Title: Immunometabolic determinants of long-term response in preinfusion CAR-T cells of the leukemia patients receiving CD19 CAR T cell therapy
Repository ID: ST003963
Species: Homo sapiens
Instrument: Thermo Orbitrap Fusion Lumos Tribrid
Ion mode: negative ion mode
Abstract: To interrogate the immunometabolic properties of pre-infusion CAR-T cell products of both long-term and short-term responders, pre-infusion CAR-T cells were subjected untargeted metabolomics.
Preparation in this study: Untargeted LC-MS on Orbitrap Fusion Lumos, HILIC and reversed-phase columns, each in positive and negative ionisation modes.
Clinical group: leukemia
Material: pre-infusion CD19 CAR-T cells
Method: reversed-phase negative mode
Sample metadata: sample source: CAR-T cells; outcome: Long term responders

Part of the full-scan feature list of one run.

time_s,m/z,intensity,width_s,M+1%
381,207.836,6.5e4,11,-
382,202.096,2.4e5,12,-
382,202.475,1.6e5,4,-
382,202.102,1.5e5,7,-
383,202.059,2.6e5,16,-
383,122.036,5.5e4,2,-
383,202.061,2.5e5,6,-
383,514.285,8.7e4,4,-
384,138.020,3.7e5,3,-
384,201.352,7.8e4,4,-
384,202.809,7.0e4,9,-
385,146.966,3.5e5,13,-
385,273.017,2.6e5,35,-
385,211.000,2.3e5,23,-
385,112.999,2.2e5,3,-
385,250.995,1.8e5,32,-
385,145.931,1.7e5,14,-
385,190.994,1.1e5,39,-
385,297.153,1.1e5,12,15
385,117.929,9.7e4,12,-
385,202.037,9.4e4,5,-
385,196.986,7.9e4,22,-
385,168.031,7.8e4,6,-
385,159.103,6.8e4,5,-
385,225.898,6.7e4,13,-
385,350.013,5.9e4,2,-
385,219.846,5.8e4,12,-
385,257.819,5.5e4,9,-
385,187.019,5.4e4,33,-
385,808.285,5.1e4,5,-
385,173.003,6.2e4,48,-
386,201.682,9.5e4,6,-
387,201.999,6.3e4,2,-
388,202.047,1.1e5,7,-
389,228.161,1.4e5,4,-
389,299.027,7.5e4,5,-
390,201.684,1.4e5,3,-
390,202.472,8.1e4,6,-
390,257.140,5.1e4,5,-
390,202.056,2.1e5,2,-
